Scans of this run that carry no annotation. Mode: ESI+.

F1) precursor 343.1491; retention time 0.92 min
m/z	int [%]
105.0150	5
105.0325	10
163.0736	100
164.0749	15
173.9633	4
236.9960	5
307.2309	5
317.0267	5
331.2162	4
341.2659	8

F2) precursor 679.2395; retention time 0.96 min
m/z	int [%]
337.1031	52
338.1083	11
339.1115	3
365.1380	100
366.1394	23
367.1478	4
542.9415	3
573.6031	3
591.9109	4
622.0386	3

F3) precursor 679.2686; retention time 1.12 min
m/z	int [%]
337.0530	7
337.1067	61
338.1116	7
339.1083	5
365.0817	5
365.1386	100
366.1382	45
486.9659	6
516.9789	5
602.5393	5

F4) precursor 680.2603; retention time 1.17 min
m/z	int [%]
337.1024	53
337.1585	3
338.1055	11
365.1351	100
366.1302	17
366.1720	4
542.4551	5
561.1875	3
576.6103	4
619.3762	3

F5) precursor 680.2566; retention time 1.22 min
m/z	int [%]
337.1083	45
338.1106	14
354.0730	4
359.9227	4
365.1343	100
366.1376	18
367.1390	12
367.1836	4
507.9138	4
622.0293	9

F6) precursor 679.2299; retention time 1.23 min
m/z	int [%]
150.0638	3
337.0700	4
337.1076	48
338.1105	18
338.1457	4
365.1361	100
366.1473	17
386.4392	3
485.9141	3
539.8112	3

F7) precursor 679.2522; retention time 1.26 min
m/z	int [%]
337.0634	4
337.1033	50
338.1131	16
365.1345	100
366.1381	24
367.1363	4
378.9312	4
401.4646	5
466.4617	4
530.9994	4

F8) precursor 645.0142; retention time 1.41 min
m/z	int [%]
149.0590	29
150.0521	14
337.1003	49
338.1224	12
499.0389	14
501.4494	15
534.7765	16
566.5636	16
568.4666	15
645.0176	100

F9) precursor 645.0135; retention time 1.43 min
m/z	int [%]
332.1505	26
337.1076	52
438.4299	17
471.1035	15
508.7321	17
539.4267	19
539.9952	18
573.5082	16
642.0139	19
645.0157	100

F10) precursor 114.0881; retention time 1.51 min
m/z	int [%]
108.9532	6
114.0869	100

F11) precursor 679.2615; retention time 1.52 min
m/z	int [%]
308.9691	4
337.0598	5
337.1014	45
338.1065	9
365.1354	100
365.4026	4
366.1350	29
367.1470	4
392.9521	3
583.4854	3

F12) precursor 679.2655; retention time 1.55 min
m/z	int [%]
268.0356	4
337.0551	4
337.1034	46
338.1137	6
342.7928	3
365.1355	100
366.1375	20
366.3904	3
367.1301	5
515.9954	4

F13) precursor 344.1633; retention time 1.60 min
m/z	int [%]
91.0491	6
105.0294	14
106.0285	5
163.0733	100
164.0770	18
165.0633	6
238.0757	4
256.9730	4
265.0690	6
288.9816	4

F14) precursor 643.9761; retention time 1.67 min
m/z	int [%]
149.0557	53
334.0994	78
337.2474	33
386.0140	41
441.0045	45
457.9158	32
491.0245	33
499.0058	44
595.2697	33
602.0209	100

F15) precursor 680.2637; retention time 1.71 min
m/z	int [%]
314.0317	3
337.1029	44
338.1049	13
365.1363	100
366.1381	23
367.1389	3
425.3412	3
508.3334	3
556.5812	3
573.9913	3

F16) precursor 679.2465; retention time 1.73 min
m/z	int [%]
337.1041	55
338.1089	16
363.2502	4
365.1371	100
366.1449	26
474.4930	4
514.9109	4
544.9944	3
590.9479	4
635.7865	4

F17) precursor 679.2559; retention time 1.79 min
m/z	int [%]
333.3250	3
337.1070	38
338.1092	10
365.1357	100
366.1420	20
407.3587	3
455.9793	4
498.5880	3
507.1505	4
574.2381	3

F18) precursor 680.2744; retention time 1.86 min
m/z	int [%]
337.1053	41
338.1072	12
365.1375	100
366.1387	19
485.8517	2
505.5016	5
561.9255	2
609.5219	3
620.8078	2
624.7249	3

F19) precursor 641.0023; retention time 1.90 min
m/z	int [%]
217.0004	37
295.0503	41
327.0261	44
337.1137	37
422.8642	39
563.8281	46
582.0126	35
601.9785	41
602.0247	42
641.0034	100

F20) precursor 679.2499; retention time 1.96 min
m/z	int [%]
337.1054	44
338.1063	14
339.1102	4
365.0729	2
365.1371	100
366.1379	17
367.1414	5
485.6874	3
491.0382	3
580.0058	3

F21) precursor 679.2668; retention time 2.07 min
m/z	int [%]
337.1057	40
338.1104	9
365.1354	100
366.1401	16
465.9657	5
474.8465	3
504.4794	3
618.9402	3
637.2128	3
640.9872	3

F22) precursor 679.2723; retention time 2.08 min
m/z	int [%]
337.1047	34
338.1034	4
338.1300	3
338.1789	4
339.1500	4
365.1375	100
366.1414	29
446.8504	3
502.8444	4
540.5762	6

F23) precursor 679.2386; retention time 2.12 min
m/z	int [%]
83.0179	4
337.0583	6
337.1071	45
338.1016	8
365.1371	100
366.1401	38
367.1473	5
385.0212	4
440.9504	4
527.0297	4

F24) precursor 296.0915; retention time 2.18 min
m/z	int [%]
163.0701	6
167.1047	10
168.0801	6
178.0654	13
221.0356	10
243.1301	8
249.0125	9
268.9422	10
285.0639	12
296.0916	100

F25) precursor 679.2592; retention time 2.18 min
m/z	int [%]
175.0399	3
247.2024	3
305.1228	3
337.1026	46
338.1057	15
365.1351	100
366.1367	9
367.1444	4
403.1001	3
640.9969	3

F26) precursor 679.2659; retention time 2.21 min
m/z	int [%]
337.1078	61
338.1099	12
365.1347	100
366.1336	30
367.1448	5
386.7786	4
423.4909	3
427.0896	4
571.6127	4
641.5038	4

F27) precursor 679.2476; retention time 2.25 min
m/z	int [%]
314.7843	9
337.1047	56
338.1077	16
339.1032	4
365.0824	3
365.1384	100
365.1791	5
366.1396	20
367.1458	10
567.4977	4

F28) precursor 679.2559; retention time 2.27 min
m/z	int [%]
164.0755	4
334.9098	3
337.1056	48
338.1085	15
365.1345	100
365.1821	9
366.1415	14
367.1414	4
489.0227	3
547.3434	3

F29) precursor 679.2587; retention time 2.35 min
m/z	int [%]
337.1049	48
338.1063	10
365.1351	100
366.1436	27
367.1365	3
375.0368	4
470.3561	4
561.5888	4
588.9303	4
631.1146	3

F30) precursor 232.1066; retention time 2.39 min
m/z	int [%]
169.0977	15
183.0131	22
188.0880	19
197.0127	14
199.0702	35
201.9178	18
209.0645	14
216.0227	14
232.1085	100

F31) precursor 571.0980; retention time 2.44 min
m/z	int [%]
293.0116	20
294.0150	2
301.0279	3
301.0728	100
301.1529	2
302.0732	19
303.0729	6
337.1028	2
363.8368	2
479.5833	2

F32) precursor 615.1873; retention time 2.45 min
m/z	int [%]
271.0327	5
301.0765	10
337.1049	100
338.0575	2
338.1066	17
339.1091	3
382.9867	2
401.0462	3
459.0028	2
466.1864	2

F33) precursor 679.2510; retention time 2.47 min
m/z	int [%]
337.1065	62
338.1075	12
339.1095	4
365.0730	3
365.1364	100
366.1384	27
367.1396	5
405.0235	3
446.0652	3
556.3245	3

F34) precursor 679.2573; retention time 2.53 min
m/z	int [%]
337.1037	37
338.1077	7
360.9501	2
365.0755	3
365.1378	100
366.1431	22
480.8596	2
509.0821	2
542.8988	3
628.2652	2

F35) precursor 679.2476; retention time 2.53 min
m/z	int [%]
337.1046	68
338.1083	15
365.0291	3
365.1378	100
365.8718	3
366.1407	26
367.1426	3
484.4142	3
535.8237	3
581.0633	3

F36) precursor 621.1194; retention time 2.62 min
m/z	int [%]
245.9395	5
331.9518	5
337.1049	100
338.1060	21
393.9700	7
415.9731	7
475.9915	7
477.9873	13
540.0063	35
558.0181	13

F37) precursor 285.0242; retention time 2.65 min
m/z	int [%]
82.0223	2
108.0419	7
127.1053	2
130.0113	3
156.0084	100
157.0117	11
158.0048	3
225.0096	2
263.0548	2
285.0200	56

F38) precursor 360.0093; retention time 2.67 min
m/z	int [%]
149.0538	13
163.0732	100
167.1423	7
197.0796	6
206.9761	10
263.0792	7
283.0229	12
293.0938	8
297.1034	8
307.7220	8

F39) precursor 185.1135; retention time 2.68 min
m/z	int [%]
98.9820	8
127.0867	8
139.1086	10
155.0607	8
160.9680	10
161.0963	10
163.1118	43
179.0240	8
181.1268	28
185.1164	100

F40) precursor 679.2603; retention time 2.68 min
m/z	int [%]
337.1068	42
338.1108	9
365.1355	100
366.1437	12
403.1276	2
455.4934	2
527.5067	2
622.0270	4
643.9301	3
671.2625	3

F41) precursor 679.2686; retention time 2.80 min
m/z	int [%]
307.0750	2
337.1034	52
338.1068	8
365.1371	100
366.1387	26
367.1482	3
529.8247	3
576.4738	2
605.0795	2
610.9185	3

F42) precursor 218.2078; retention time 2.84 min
m/z	int [%]
83.0441	8
105.0291	38
149.0094	8
172.9815	8
178.1105	7
179.0045	7
195.0475	8
197.0089	12
215.0233	27
218.2111	100

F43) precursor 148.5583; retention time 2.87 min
m/z	int [%]
95.0441	42
105.0302	100
106.0172	28
106.0322	39

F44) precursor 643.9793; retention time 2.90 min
m/z	int [%]
149.0598	92
260.9169	48
334.0923	100
337.1027	59
346.1584	48
357.0861	62
489.9057	48
523.0385	52
602.0316	97
642.3922	48

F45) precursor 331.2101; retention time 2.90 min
m/z	int [%]
105.0276	5
137.0111	5
149.0294	7
149.0559	100
150.0591	17
228.0390	5
247.1651	4
257.1079	5
295.0731	5
331.2114	58

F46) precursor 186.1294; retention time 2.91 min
m/z	int [%]
118.9364	6
127.0871	29
145.1034	29
149.0480	6
163.1138	100
165.0709	9
170.0522	12
181.1252	39
182.1336	10
186.1310	28

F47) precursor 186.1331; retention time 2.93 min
m/z	int [%]
93.0316	7
127.0911	20
128.0912	7
145.1042	12
161.0968	9
163.1129	100
164.0553	6
164.1116	17
172.9618	7
181.1240	43

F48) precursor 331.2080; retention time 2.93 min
m/z	int [%]
149.0569	100
150.0522	8
165.0556	4
172.0082	5
190.9665	4
233.2446	5
267.0506	6
320.9647	7
329.1940	6
331.2108	69

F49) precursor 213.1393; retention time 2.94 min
m/z	int [%]
121.0990	5
131.0131	6
149.0597	5
162.0043	5
167.0444	6
175.0488	5
193.0991	7
195.1297	11
205.0379	6
213.1403	100

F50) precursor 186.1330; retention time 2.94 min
m/z	int [%]
89.0363	6
107.0530	7
121.0637	7
127.0908	12
145.0785	8
145.1097	7
161.9606	7
163.1136	100
164.1139	9
181.1252	41

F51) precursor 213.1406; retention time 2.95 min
m/z	int [%]
145.0459	8
149.0562	17
150.0589	8
153.0519	9
167.9510	7
172.9528	7
195.1383	9
197.1113	31
211.0918	9
213.1413	100

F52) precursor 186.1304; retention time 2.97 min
m/z	int [%]
75.0259	10
81.0599	8
127.0919	29
128.0958	8
140.0020	10
143.9844	8
145.1006	20
163.1149	100
164.1269	9
181.1243	95

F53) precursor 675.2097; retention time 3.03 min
m/z	int [%]
171.0189	4
191.0397	4
333.0610	27
337.1067	39
338.1221	5
365.1354	100
366.1471	10
369.1734	5
473.6676	4
637.3813	4

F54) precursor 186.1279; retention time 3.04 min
m/z	int [%]
75.0261	6
127.0922	23
128.1037	8
145.0991	15
163.1134	100
163.9688	6
181.0719	5
181.1235	28
183.1307	5
186.1256	12

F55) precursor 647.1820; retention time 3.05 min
m/z	int [%]
263.9549	2
315.1290	2
333.0623	12
334.0691	4
337.0513	2
337.1046	100
338.1064	16
644.0060	14
645.0126	4
645.0593	2

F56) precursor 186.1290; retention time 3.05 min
m/z	int [%]
75.0217	7
79.0143	5
121.0643	6
123.9412	5
127.0877	9
145.1047	11
163.1122	100
164.1139	9
181.1244	45
186.1299	25

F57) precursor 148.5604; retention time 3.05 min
m/z	int [%]
105.0305	100
131.9673	32

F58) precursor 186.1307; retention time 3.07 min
m/z	int [%]
75.0187	5
93.0322	6
95.0115	5
127.0892	13
145.1021	12
163.1132	100
164.1163	16
181.1233	56
182.1261	5
186.1296	25

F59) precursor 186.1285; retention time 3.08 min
m/z	int [%]
75.0218	12
89.0405	14
93.0318	20
127.0910	10
135.0802	7
145.1013	35
163.1133	100
164.1219	9
181.1213	51
186.1288	12

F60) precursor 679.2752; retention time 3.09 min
m/z	int [%]
337.0472	3
337.1047	72
338.1106	14
364.1494	4
365.1359	100
366.0988	3
366.1376	29
367.1454	4
485.4986	4
522.4296	4

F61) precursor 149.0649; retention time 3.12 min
m/z	int [%]
105.0267	100
132.9669	26

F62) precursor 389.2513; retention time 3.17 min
m/z	int [%]
143.0910	11
196.9862	11
200.0930	12
263.1420	10
269.2547	8
335.0565	10
347.1281	8
357.1706	10
379.1888	9
389.2525	100

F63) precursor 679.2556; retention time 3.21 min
m/z	int [%]
248.0943	3
330.0491	3
337.1070	54
338.0957	4
339.1066	6
342.0450	3
365.1362	100
365.8128	3
366.1362	19
471.9471	4

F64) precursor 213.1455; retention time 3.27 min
m/z	int [%]
131.9288	6
149.0563	5
150.0587	10
151.0385	6
170.9960	9
185.0312	5
191.1454	7
197.0116	6
205.0336	6
213.1450	100

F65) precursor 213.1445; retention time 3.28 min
m/z	int [%]
99.0404	7
125.9837	6
139.1067	8
151.9864	5
162.0042	6
173.0150	9
200.0966	9
213.1450	100

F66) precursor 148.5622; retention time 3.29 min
m/z	int [%]
105.0257	100
114.9997	54
121.0205	27
131.0516	36

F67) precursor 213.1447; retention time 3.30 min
m/z	int [%]
105.0290	5
106.0382	8
114.0355	5
132.8861	10
149.9382	6
184.0162	6
184.0708	5
200.0969	27
202.1028	9
213.1446	100

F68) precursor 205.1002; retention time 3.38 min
m/z	int [%]
176.0519	9
178.8896	5
199.9783	10
202.0726	10
203.0847	10
205.0981	100

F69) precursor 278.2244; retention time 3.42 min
m/z	int [%]
105.0652	13
117.0668	22
155.0828	15
178.0769	13
179.0838	12
191.0836	37
205.1013	17
218.1066	14
233.1322	100
234.1338	20

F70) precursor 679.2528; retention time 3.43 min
m/z	int [%]
130.9973	3
337.1053	45
338.1100	7
344.9540	3
365.1373	100
366.1369	13
513.0837	4
604.0554	4
613.3542	6
621.2923	3

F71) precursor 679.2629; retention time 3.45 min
m/z	int [%]
233.0752	3
323.2125	3
337.0201	4
337.1060	70
338.1040	22
365.1372	100
366.1404	36
439.0707	3
458.0087	3
676.1576	5

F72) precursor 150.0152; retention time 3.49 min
m/z	int [%]
116.9666	76
121.0324	76
137.0435	61
150.0157	100

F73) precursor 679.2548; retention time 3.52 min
m/z	int [%]
221.1422	4
337.1041	62
338.1031	9
365.1359	100
366.0605	3
366.1376	23
437.2231	3
529.0054	4
585.8104	3
615.0950	3

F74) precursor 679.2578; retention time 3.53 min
m/z	int [%]
337.1039	62
338.1080	10
338.9511	3
339.1078	3
365.1357	100
366.1420	12
367.1410	11
396.0188	3
466.5049	3
604.7587	3

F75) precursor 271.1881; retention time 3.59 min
m/z	int [%]
168.9677	10
174.0515	9
193.0020	8
199.0045	5
225.2186	7
235.2012	6
237.0993	10
271.1871	100

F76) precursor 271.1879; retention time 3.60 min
m/z	int [%]
99.9859	5
151.0563	5
197.0112	4
197.9741	6
211.1326	4
215.0783	11
225.2251	7
233.0763	8
271.1868	100

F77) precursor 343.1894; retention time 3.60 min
m/z	int [%]
105.0286	31
163.0723	100
164.0771	9
169.0356	8
194.9371	6
203.0695	9
224.1279	6
243.1145	8
297.0533	6
341.2681	12

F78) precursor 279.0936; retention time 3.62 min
m/z	int [%]
91.0483	17
160.9894	17
166.1013	24
171.0650	17
179.9828	17
208.1199	19
219.0546	19
233.1300	47
251.0754	21
279.0938	100

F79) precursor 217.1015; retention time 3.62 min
m/z	int [%]
105.0311	9
131.0043	7
147.0505	10
177.0018	7
178.9766	7
191.1324	7
197.0148	19
206.0454	10
215.0217	6
217.1033	100

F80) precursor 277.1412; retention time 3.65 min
m/z	int [%]
85.0633	28
105.0647	32
106.0722	24
155.0885	26
178.0756	35
223.0021	36
233.1310	72
253.9204	27
266.1092	28
277.1376	100

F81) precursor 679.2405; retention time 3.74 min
m/z	int [%]
280.9675	4
282.9659	3
337.1030	64
338.1107	12
339.1007	4
365.1364	100
366.1413	23
407.9512	3
556.0486	3
599.0126	3

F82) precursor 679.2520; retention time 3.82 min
m/z	int [%]
241.1123	4
268.9775	3
337.1053	39
338.1081	11
365.1374	100
365.9008	4
366.1421	17
367.1399	6
373.2479	4
622.0376	4

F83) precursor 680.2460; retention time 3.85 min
m/z	int [%]
337.0594	3
337.1069	62
338.1223	5
365.1372	100
366.1423	32
366.1987	3
367.1501	3
376.1059	3
519.2877	3
661.0955	3

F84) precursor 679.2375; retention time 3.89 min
m/z	int [%]
134.1077	4
189.0142	3
232.9977	3
335.2528	3
337.1055	49
338.1042	4
365.1364	100
366.1394	22
367.1599	7
677.1328	3

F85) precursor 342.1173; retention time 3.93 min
m/z	int [%]
163.0726	22
212.1039	6
268.0960	63
269.0952	5
314.0851	12
328.1007	17
333.1158	28
334.0986	5
340.1293	5
342.1180	100

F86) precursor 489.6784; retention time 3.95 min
m/z	int [%]
268.0965	10
314.0877	3
316.0871	2
319.0972	3
328.1018	12
333.1137	21
334.1075	3
342.1178	84
343.1192	7
489.6787	100

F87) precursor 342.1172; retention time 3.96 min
m/z	int [%]
105.0270	14
106.0333	5
163.0743	100
223.0463	5
247.2374	7
268.0898	6
324.9489	6
325.2536	6
340.3938	6
342.1158	17

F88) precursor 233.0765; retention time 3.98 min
m/z	int [%]
105.0279	15
123.0178	10
134.0009	8
170.9815	6
185.1354	5
209.0755	8
211.1013	8
215.0225	17
218.0645	13
233.0789	100

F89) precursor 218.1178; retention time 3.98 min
m/z	int [%]
105.0300	8
162.0886	4
190.0887	5
195.0441	5
197.0109	4
204.0562	18
206.0622	5
213.0681	3
215.0233	4
218.1167	100

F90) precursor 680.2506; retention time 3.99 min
m/z	int [%]
334.0966	4
336.1191	43
337.1043	58
338.1122	18
365.1388	100
366.1387	19
367.1423	9
577.0172	4
613.3831	4
639.0410	4

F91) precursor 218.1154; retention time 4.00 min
m/z	int [%]
95.0810	6
105.0283	19
189.1310	6
190.0447	5
195.0479	22
204.0429	8
207.0639	8
215.0092	5
215.0665	12
218.1171	100

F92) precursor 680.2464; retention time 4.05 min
m/z	int [%]
117.0670	3
336.1154	9
337.1048	63
338.1040	12
365.1365	100
365.6662	4
366.1391	23
366.1904	4
367.1200	3
454.1143	3

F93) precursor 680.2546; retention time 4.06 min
m/z	int [%]
334.0984	4
336.1237	8
337.1040	44
338.1093	7
365.1367	100
366.1393	22
367.1620	6
379.1659	4
503.0036	3
601.0681	3

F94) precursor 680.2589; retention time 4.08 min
m/z	int [%]
198.0657	3
265.1436	3
336.1307	3
337.1037	47
338.1061	9
365.0885	3
365.1375	100
366.1414	25
367.1457	4
661.2225	2

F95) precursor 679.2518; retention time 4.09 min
m/z	int [%]
197.0760	4
302.9377	3
332.0154	3
336.1254	5
337.1046	49
338.1049	4
365.1365	100
366.1371	13
413.1664	3
575.2841	3

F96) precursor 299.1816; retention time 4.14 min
m/z	int [%]
137.1254	5
165.0845	6
213.0932	4
239.2344	4
253.1792	7
257.2555	5
277.0676	5
282.2750	8
297.1311	6
299.1826	100

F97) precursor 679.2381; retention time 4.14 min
m/z	int [%]
156.9767	3
253.0368	3
336.1479	4
337.1058	25
338.1031	7
365.1374	100
366.1419	20
367.1462	3
473.1280	4
677.1040	4

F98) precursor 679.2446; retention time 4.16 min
m/z	int [%]
133.0646	3
156.9833	3
231.0367	3
337.1041	44
338.1155	8
365.1371	100
366.1380	18
507.0424	4
525.3160	4
646.0829	3

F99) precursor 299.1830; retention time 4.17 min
m/z	int [%]
156.1445	2
209.1483	2
220.0784	3
238.9105	2
253.1706	7
254.1758	2
258.2862	3
279.0096	3
283.0435	3
299.1823	100

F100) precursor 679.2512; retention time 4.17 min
m/z	int [%]
177.1303	2
336.1573	3
337.1044	45
338.1080	16
365.1361	100
366.1384	14
375.1053	2
545.4696	2
637.0070	2
677.4595	2

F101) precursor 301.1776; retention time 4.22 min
m/z	int [%]
91.0494	17
163.1425	15
165.9917	23
195.0338	23
241.1606	20
262.1589	19
283.0352	19
297.1005	17
299.3530	17
301.1748	100

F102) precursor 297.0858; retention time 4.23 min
m/z	int [%]
105.0271	65
155.1380	71
189.0868	74
225.0452	74
249.2394	97
255.0358	59
266.9950	59
268.9942	62
281.0495	100
284.0387	85

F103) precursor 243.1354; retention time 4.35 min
m/z	int [%]
105.0273	4
159.9717	6
183.1086	5
188.2095	7
193.9772	6
201.0566	5
210.1270	5
224.1717	5
225.2259	6
243.1333	100

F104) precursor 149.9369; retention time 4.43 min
m/z	int [%]
105.0303	100
111.0858	30
126.9156	40

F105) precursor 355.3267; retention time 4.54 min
m/z	int [%]
75.0200	11
89.0323	9
107.0662	10
117.0709	13
131.0837	14
202.9628	12
313.2930	41
331.3067	100
332.3021	23
349.3189	24

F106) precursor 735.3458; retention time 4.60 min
m/z	int [%]
284.1870	7
337.1086	15
421.2339	100
422.2401	36
423.2371	9
510.2318	9
573.8673	7
695.0142	7
699.3665	6
731.9773	6

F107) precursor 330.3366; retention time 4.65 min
m/z	int [%]
121.0130	3
149.0565	23
189.9670	3
212.0972	3
301.2592	3
308.9025	4
312.2801	3
314.2791	3
328.2460	3
330.3372	100

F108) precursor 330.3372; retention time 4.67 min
m/z	int [%]
149.0548	10
152.1585	6
155.0033	6
172.9432	5
217.8640	6
307.2173	4
308.2108	5
311.0591	6
312.3315	6
330.3363	100

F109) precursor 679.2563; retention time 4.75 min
m/z	int [%]
337.1056	41
338.1121	5
353.2825	4
365.0823	4
365.1381	100
366.1396	29
366.2021	3
439.2834	3
676.4957	3
677.3869	3

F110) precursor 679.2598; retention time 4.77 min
m/z	int [%]
214.0859	3
227.1262	3
337.1017	40
338.1110	7
339.1022	3
353.2808	4
365.1355	100
366.1380	30
655.7628	3
677.5891	3

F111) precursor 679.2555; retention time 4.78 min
m/z	int [%]
97.0529	3
267.0060	3
269.2391	3
337.1032	51
338.1082	10
365.1367	100
366.1386	19
367.2629	3
423.1886	3
454.1494	3

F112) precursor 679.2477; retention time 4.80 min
m/z	int [%]
141.0878	3
237.1142	2
333.7041	3
337.1063	39
338.1079	9
365.0476	4
365.1356	100
366.1371	20
367.1426	4
450.9869	3

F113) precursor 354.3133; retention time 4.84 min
m/z	int [%]
75.0160	9
76.9992	9
131.0861	9
149.0967	16
295.2810	10
313.2917	25
314.2964	8
324.8847	9
331.3034	100
332.3034	29

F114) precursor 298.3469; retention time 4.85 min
m/z	int [%]
77.0001	9
125.0899	7
127.1022	7
139.1065	7
199.0533	6
253.1711	5
261.0983	5
275.8687	5
295.0753	7
298.3455	100

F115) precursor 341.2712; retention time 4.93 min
m/z	int [%]
163.0732	100
205.1935	10
217.0037	9
264.0427	9
279.2297	10
302.2064	9
309.2784	10
339.1101	88
339.1432	15
339.2801	10

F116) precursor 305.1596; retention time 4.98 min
m/z	int [%]
123.1143	6
139.1447	7
155.0190	8
179.0489	7
203.0762	10
239.1119	6
289.1697	7
289.1958	13
305.1588	100

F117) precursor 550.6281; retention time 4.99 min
m/z	int [%]
165.1255	7
282.2782	7
337.0997	16
391.2686	8
511.2943	6
517.1318	7
526.1776	7
548.1055	10
548.5307	8
550.6309	100

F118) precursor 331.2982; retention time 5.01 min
m/z	int [%]
95.0114	18
131.0849	8
149.0566	100
155.0166	10
223.1155	16
307.2124	40
308.2126	12
308.9045	8
313.2925	11
329.2565	10

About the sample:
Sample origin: Homo sapiens
Acquired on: maXis
Study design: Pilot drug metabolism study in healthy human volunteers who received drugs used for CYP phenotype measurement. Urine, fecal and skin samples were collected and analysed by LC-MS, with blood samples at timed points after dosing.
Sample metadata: run type: standard
Data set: DrugMetabolism
